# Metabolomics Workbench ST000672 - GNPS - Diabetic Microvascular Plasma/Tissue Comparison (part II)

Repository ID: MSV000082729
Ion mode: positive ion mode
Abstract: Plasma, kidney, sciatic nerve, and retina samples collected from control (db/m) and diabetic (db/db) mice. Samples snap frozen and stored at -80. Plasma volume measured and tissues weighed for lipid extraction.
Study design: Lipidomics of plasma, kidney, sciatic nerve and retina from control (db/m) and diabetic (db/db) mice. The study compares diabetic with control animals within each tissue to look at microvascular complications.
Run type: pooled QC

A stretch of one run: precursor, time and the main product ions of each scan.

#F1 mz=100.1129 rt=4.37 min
53.0427	4;
55.0573	100;
83.0871	83;
100.1132	98

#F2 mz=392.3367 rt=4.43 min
71.0875	4;
149.0234	100;
150.0266	51;
167.0336	12;
168.0369	7;
279.1597	3;
280.1618	7

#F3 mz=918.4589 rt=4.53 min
223.9713	2;
503.1848	41;
733.4584	2;
831.4183	21;
918.4619	100

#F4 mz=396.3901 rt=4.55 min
59.0632	98;
88.1136	4;
100.1095	4;
338.3493	6;
351.3438	5;
396.3956	100

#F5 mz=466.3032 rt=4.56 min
74.0981	2;
88.1126	2;
91.0563	3;
119.0864	28;
293.1917	37;
371.2378	54;
425.1115	2;
431.2493	3;
449.4030	3;
449.4209	2;
466.3095	100

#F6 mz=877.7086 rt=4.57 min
184.0733	17;
487.3373	16;
577.5116	63;
577.5474	18;
578.5143	100;
578.5365	51;
600.4947	13;
603.5369	31;
604.5428	60;
692.4521	14;
692.4874	19;
692.6378	14;
692.6667	18;
695.5060	48

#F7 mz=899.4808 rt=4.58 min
503.1839	47;
695.4979	64;
831.4025	4;
831.4226	4;
831.4499	5;
880.4974	12;
881.5883	3;
899.4827	100

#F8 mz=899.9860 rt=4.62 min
503.1877	45;
504.1829	15;
600.4940	3;
601.5204	4;
695.5059	42;
696.5070	27;
831.4307	10;
831.4552	2;
832.4247	5;
832.4517	4;
880.5053	5;
881.5215	5;
882.7363	3;
899.9858	100

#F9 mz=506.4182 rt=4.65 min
88.1136	100;
116.1440	4;
123.1181	12;
124.1179	4;
366.3329	8;
367.3395	15;
432.3812	16;
433.3864	84;
506.4210	95

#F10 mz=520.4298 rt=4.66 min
60.0832	7;
88.1149	10;
100.1116	5;
102.1287	100;
123.1191	5;
129.1030	4;
130.1620	11;
149.0263	4;
355.0571	4;
371.0989	6;
414.2782	16;
447.3878	12;
503.3010	14;
520.4368	100

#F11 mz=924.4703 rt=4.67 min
506.4776	1;
509.1996	4;
596.2198	3;
647.4971	11;
695.5031	2;
837.4408	27;
907.5158	2;
921.5288	1;
924.4719	100

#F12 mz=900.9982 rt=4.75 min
503.1852	17;
503.4622	9;
504.1917	10;
505.2052	23;
601.5159	39;
603.5344	17;
623.5013	52;
695.5009	24;
696.5151	14;
697.5204	26;
698.5241	20;
883.5287	9;
883.5488	8;
900.9940	100

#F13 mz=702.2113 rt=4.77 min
155.0042	4;
184.0708	6;
223.0647	7;
267.0014	9;
281.0490	12;
297.0939	3;
341.0193	21;
355.0681	45;
371.1010	39;
419.2505	3;
429.0857	43;
445.1176	35;
667.1872	8;
702.2128	100

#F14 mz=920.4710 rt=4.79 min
503.1817	6;
504.1957	2;
505.2013	57;
833.4416	28;
920.4736	100

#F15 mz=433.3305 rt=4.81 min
57.0759	21;
71.0875	77;
84.0817	34;
85.1047	25;
88.1136	47;
103.1362	28;
149.0222	100;
213.1863	27;
289.1729	31;
319.2850	49;
416.2206	37;
417.1267	19

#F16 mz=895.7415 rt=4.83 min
503.4535	7;
504.4597	20;
505.4681	100;
696.5032	9

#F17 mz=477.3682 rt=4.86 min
59.0625	29;
123.1143	3;
135.1152	3;
364.1810	2;
404.3955	7;
460.4443	1;
477.3667	100

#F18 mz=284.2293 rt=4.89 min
88.1133	100;
133.0891	12;
141.0967	13;
197.1273	33;
199.1811	50;
225.0915	16;
231.2194	11;
239.1356	16;
239.1495	22;
242.1483	14;
267.1424	38;
267.1720	18;
267.2303	18;
284.2322	52

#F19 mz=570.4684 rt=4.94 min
100.1138	24;
133.0831	3;
251.1599	3;
459.0233	6;
553.4546	13;
570.4673	100

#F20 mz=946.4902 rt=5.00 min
503.1855	3;
531.2175	58;
859.4570	22;
946.4907	100

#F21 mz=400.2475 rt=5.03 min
88.1129	100;
102.1275	3;
121.0664	5;
123.1176	4;
165.0910	4;
200.0731	6;
271.1528	41;
299.1568	5;
300.1676	7;
311.2945	4;
339.9756	6;
383.2788	39;
383.3168	4;
400.2508	90

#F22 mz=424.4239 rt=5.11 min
59.0646	19;
88.1142	10;
89.0619	13;
89.1195	9;
100.1117	9;
133.0853	29;
149.0232	14;
151.0909	12;
177.1131	19;
239.1505	100;
325.2791	13;
337.2187	11;
407.3412	60;
424.4292	54

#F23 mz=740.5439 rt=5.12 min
88.1122	8;
184.0669	2;
350.3401	17;
361.2680	2;
551.4705	2;
551.4930	9;
599.5042	6;
723.4738	2;
723.5079	3;
740.5385	100

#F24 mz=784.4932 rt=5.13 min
313.2727	7;
599.5020	87;
643.4706	32;
726.5018	3;
784.5045	100

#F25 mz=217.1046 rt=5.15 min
54.9887	4;
98.9763	23;
98.9832	8;
111.0388	1;
115.9622	3;
118.0856	6;
157.0170	17;
217.1055	100

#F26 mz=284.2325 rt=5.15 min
81.0753	9;
84.0841	9;
88.1130	100;
89.0627	9;
114.9607	19;
138.9694	14;
141.1010	9;
184.0999	21;
199.1841	17;
239.1433	33;
239.1555	14;
249.1496	12;
249.1871	9;
267.1451	37

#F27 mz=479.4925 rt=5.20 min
88.1135	100;
89.1162	24;
479.4932	38

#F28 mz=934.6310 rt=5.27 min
184.0729	8;
471.2383	5;
527.3016	9;
581.2393	6;
637.3002	7;
675.3466	5;
693.3597	11;
731.4141	7;
749.4210	17;
749.5394	11;
805.4868	5;
847.5162	5;
876.5505	100;
934.6284	94

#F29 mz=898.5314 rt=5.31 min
483.2192	1;
670.4691	1;
670.4981	1;
693.4834	1;
699.5189	1;
715.4660	14;
725.5394	1;
811.4514	1;
811.4885	1;
839.4576	11;
863.5245	1;
895.6693	1;
898.5310	100

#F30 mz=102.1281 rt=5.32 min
58.0687	2;
60.0481	39;
60.0845	35;
102.1294	100

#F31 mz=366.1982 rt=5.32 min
83.0869	5;
88.1125	42;
139.0164	5;
201.0456	18;
223.1051	11;
264.1333	4;
279.0923	100;
279.1256	4;
284.2933	9;
308.2267	4;
324.2232	4;
349.1641	9;
349.2989	7;
366.1942	20

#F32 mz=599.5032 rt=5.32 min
59.0613	1;
67.0546	2;
91.0570	1;
171.1218	1;
173.1337	1;
203.1784	3;
239.2319	1;
313.2768	15;
367.2796	3;
555.3182	2;
599.5002	100

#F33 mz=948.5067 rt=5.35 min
503.1873	3;
533.2308	61;
861.4694	23;
948.5015	100

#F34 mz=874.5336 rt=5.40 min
146.9837	1;
184.0742	1;
327.2905	1;
613.5168	1;
614.5225	4;
669.4875	1;
689.6444	11;
691.4679	13;
787.4615	1;
815.4577	12;
874.5336	100

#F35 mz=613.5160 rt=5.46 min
59.0622	2;
132.1417	2;
203.1882	3;
223.1104	2;
327.2876	13;
413.2522	3;
413.2923	6;
458.0175	6;
488.0595	1;
517.4667	3;
517.4763	2;
517.4919	3;
519.4902	44;
613.5192	100

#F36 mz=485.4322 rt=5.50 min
59.0633	29;
324.3335	5;
467.3403	7;
468.4113	8;
485.4360	100

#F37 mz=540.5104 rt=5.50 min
59.0614	25;
59.0759	8;
88.1174	19;
133.0850	6;
327.1975	33;
425.3345	11;
435.7145	5;
480.2580	23;
523.4175	18;
540.5064	100

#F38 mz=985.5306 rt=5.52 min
717.4825	10;
841.4753	11;
900.5480	60;
985.5259	100

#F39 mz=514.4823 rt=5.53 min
88.1152	63;
212.2378	5;
413.2802	8;
497.3672	9;
514.4803	100

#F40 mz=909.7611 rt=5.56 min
518.4761	4;
519.4869	100;
723.5313	4;
724.5369	52;
909.7660	4

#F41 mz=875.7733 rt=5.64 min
184.0726	27;
185.0761	9;
503.1824	21;
504.1969	14;
689.6390	26;
689.6653	12;
690.6476	100;
787.4797	15;
788.4547	11;
832.4429	8;
854.5463	13;
854.5803	39;
855.5567	25;
856.5534	8

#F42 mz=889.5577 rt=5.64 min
184.0730	10;
550.3342	4;
717.4808	13;
841.4835	13;
878.5597	100;
879.5839	8;
880.5681	11;
881.5759	6;
882.5739	8;
889.5624	20

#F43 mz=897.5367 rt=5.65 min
184.0744	3;
550.2739	3;
550.3091	4;
550.3276	14;
697.5234	2;
733.4095	11;
838.5269	6;
839.5343	5;
857.4252	3;
878.5398	4;
878.5710	4;
879.6049	7;
881.5890	3;
897.5428	100

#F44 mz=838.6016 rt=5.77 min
651.5328	15;
652.5367	24;
653.5389	100;
695.5014	4;
696.5034	7;
697.5106	70;
780.5514	3

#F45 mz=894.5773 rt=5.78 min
184.0753	3;
651.5330	4;
653.5413	3;
695.5010	47;
711.5016	3;
834.5029	4;
834.5470	2;
835.4871	3;
836.5233	48;
894.5775	100

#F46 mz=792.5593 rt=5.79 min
184.0729	17;
603.5328	93;
775.5429	8;
792.5546	100

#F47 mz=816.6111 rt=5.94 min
341.3030	7;
627.5323	100;
675.5233	11;
799.5445	11

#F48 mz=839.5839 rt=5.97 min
653.5450	6;
654.5513	48;
697.5164	9;
698.5202	100;
781.5541	4

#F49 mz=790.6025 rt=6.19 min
184.0729	3;
605.5483	21;
649.5166	100;
732.5507	17

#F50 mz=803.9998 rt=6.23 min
184.0742	100;
185.0762	24;
579.5239	63;
579.5466	24;
621.4686	22;
623.5162	21;
662.5248	32;
758.5731	23;
759.4353	26;
782.5461	34;
782.5835	29;
783.5640	100;
783.5933	49;
784.5549	20

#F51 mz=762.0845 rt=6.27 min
184.0731	100;
185.0775	22;
186.0783	7;
577.5084	8;
717.5702	5;
739.5649	4;
740.5280	4

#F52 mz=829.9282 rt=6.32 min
184.0741	16;
601.5052	13;
624.4915	13;
645.4940	13;
646.4858	100;
646.5231	7;
770.4807	93;
782.5684	33;
790.5385	7;
804.5464	17;
807.5529	6;
807.5819	12;
808.5880	14;
809.5994	13

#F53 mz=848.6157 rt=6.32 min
184.0721	9;
623.5004	2;
624.5023	3;
635.5339	1;
649.5200	12;
651.5410	5;
663.6243	2;
760.5610	1;
761.5700	2;
788.4826	1;
788.5488	1;
790.5429	12;
845.9109	1;
848.6067	100

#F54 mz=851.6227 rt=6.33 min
184.0711	11;
577.5071	3;
578.5267	5;
623.5029	87;
624.5035	5;
651.5329	9;
652.5319	17;
666.5482	25;
734.5527	3;
764.5184	100;
764.5789	4;
792.5508	12;
793.5571	14;
806.5794	7

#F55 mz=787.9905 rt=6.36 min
184.0747	100;
185.0797	10;
186.0779	9;
602.5311	10;
603.5165	13;
603.5334	11;
646.5093	6;
647.4878	16;
744.4694	10;
758.5455	9;
759.5768	6;
782.5742	6;
783.5708	14;
787.9868	15

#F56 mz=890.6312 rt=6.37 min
184.0726	10;
548.5403	4;
705.5795	10;
832.5824	100;
872.6443	4;
890.6281	39

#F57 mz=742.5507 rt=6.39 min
314.2780	4;
599.4995	6;
600.5041	12;
601.5115	100;
627.5298	12

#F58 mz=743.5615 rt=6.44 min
184.0733	10;
601.5195	8;
602.5212	100;
628.5359	14

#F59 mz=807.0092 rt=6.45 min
124.9997	4;
184.0730	100;
803.9951	3

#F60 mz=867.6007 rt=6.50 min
184.0734	8;
682.5834	9;
725.5481	7;
726.5527	100;
808.5805	6;
809.5861	80

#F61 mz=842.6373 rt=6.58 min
184.0730	11;
657.5740	5;
701.5461	16;
784.5830	100;
842.6357	24

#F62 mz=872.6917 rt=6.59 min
184.0727	55;
687.6241	23;
784.5857	14;
785.5872	100;
792.6673	15;
812.4906	13

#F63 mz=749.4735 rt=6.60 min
266.2842	4;
279.2683	4;
364.2617	49;
365.2648	35;
385.2738	81;
386.2780	100;
508.2822	5;
509.2852	9;
607.5060	4;
608.5117	46;
731.5163	8

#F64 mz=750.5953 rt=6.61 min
361.2722	5;
364.2603	5;
365.2643	5;
385.2733	5;
386.2767	11;
387.2826	11;
390.2763	3;
609.5220	100

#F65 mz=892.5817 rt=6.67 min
184.0743	6;
734.5704	2;
751.5620	72;
832.5356	10;
834.5958	67;
892.5808	100

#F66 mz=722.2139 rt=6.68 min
184.0733	100;
185.0759	9;
359.2611	88;
364.2708	25;
579.5164	32;
580.5221	64;
607.5439	48;
607.5703	53;
693.5186	23

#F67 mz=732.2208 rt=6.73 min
184.0735	100;
185.0778	10

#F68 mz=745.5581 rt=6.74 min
184.0732	41;
185.0740	3;
478.3283	3;
551.4982	5;
573.4841	9;
604.5378	29;
697.4720	13;
734.5693	100;
735.5686	9

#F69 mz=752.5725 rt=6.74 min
361.2730	35;
362.2771	61;
363.2798	39;
364.2614	9;
365.2619	13;
387.2900	15;
388.2929	33;
389.2942	28;
390.2763	29;
391.2806	42;
392.2803	27;
610.5280	11;
611.5319	100;
734.5403	10

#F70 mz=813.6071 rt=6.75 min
184.0731	19;
185.0779	3;
186.0783	2;
627.5306	1;
628.5360	10;
795.6786	1;
813.6105	100

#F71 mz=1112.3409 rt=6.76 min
184.0749	17;
697.4385	8;
733.5771	8;
734.5303	6;
734.5721	100;
735.5701	8;
756.5156	18;
756.5530	65;
757.5610	7;
760.6076	18;
761.5732	8;
834.5847	8;
1108.9390	5;
1112.3458	87

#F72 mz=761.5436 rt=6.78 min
86.0980	4;
124.9998	11;
184.0724	100;
184.8564	4;
184.9611	6;
185.0746	37;
497.3400	4;
759.1569	18

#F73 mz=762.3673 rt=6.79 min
125.0000	6;
184.0727	100;
185.0757	45;
186.0772	20;
760.1539	10

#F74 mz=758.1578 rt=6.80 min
184.0733	100;
185.0791	6;
697.4935	3;
698.4724	3;
735.5500	3;
736.5648	3;
756.5613	3

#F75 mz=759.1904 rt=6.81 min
184.0734	100;
185.0761	11;
573.4776	3;
599.4979	4;
734.5644	17;
735.5673	17;
740.6126	3;
756.5538	14;
757.5486	15

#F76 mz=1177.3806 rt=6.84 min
184.0746	5;
760.5458	23;
760.5692	53;
760.5948	96;
761.5956	13;
761.6248	10;
834.5845	100;
1177.3947	8

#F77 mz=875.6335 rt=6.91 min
184.0730	4;
651.5312	100;
690.6500	9;
760.5808	12;
774.5380	8;
787.6024	3;
788.6066	15;
875.6285	29

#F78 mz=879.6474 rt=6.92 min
184.0731	12;
651.5327	87;
652.5353	3;
792.5499	100;
879.6508	41

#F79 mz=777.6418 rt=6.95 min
184.0730	48;
364.2609	17;
365.2634	12;
385.2733	23;
386.2769	29;
392.2918	13;
393.2955	11;
413.3059	30;
414.3073	40;
636.5407	49;
759.5472	4;
768.5555	5;
769.5495	5;
777.6381	100

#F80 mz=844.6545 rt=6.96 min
184.0727	19;
659.5944	24;
786.5989	100

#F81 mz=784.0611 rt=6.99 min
184.0727	100;
478.3284	13;
505.3448	11;
578.5168	22;
600.5001	40;
628.5339	10;
628.5555	13;
723.4947	18;
724.4987	55;
734.5714	17;
756.5441	27;
757.5399	28;
763.4677	13;
784.0565	63

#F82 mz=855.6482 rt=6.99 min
184.0746	4;
341.3041	5;
627.5324	68;
768.5530	67;
855.6367	100

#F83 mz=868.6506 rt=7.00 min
184.0733	10;
810.5981	100;
868.6519	24

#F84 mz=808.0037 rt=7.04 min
184.0729	100;
185.0773	13;
385.2799	6;
652.5212	5;
652.5479	5;
665.5561	10;
666.5515	89;
749.5989	15;
760.5873	8;
782.5759	8;
783.5778	11;
786.5990	26;
787.5980	34;
788.6085	20

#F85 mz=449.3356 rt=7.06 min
59.0636	58;
350.3459	4;
449.3403	100

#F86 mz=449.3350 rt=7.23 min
59.0633	71;
350.3418	3;
449.3364	100

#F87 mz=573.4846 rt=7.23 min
59.0634	26;
123.1169	9;
434.3950	20;
472.4561	4;
500.4444	100

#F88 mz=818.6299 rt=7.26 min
184.0726	24;
633.5784	6;
758.4977	9;
760.5823	100

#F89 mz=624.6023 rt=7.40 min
59.0624	12;
297.2862	2;
548.5308	5;
606.5591	4;
606.6024	1;
624.6002	100

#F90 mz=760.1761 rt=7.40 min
184.0736	100

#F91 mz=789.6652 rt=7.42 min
86.0985	3;
125.0006	10;
184.0735	100;
184.9626	3;
185.0760	40;
525.3735	4;
787.0987	18
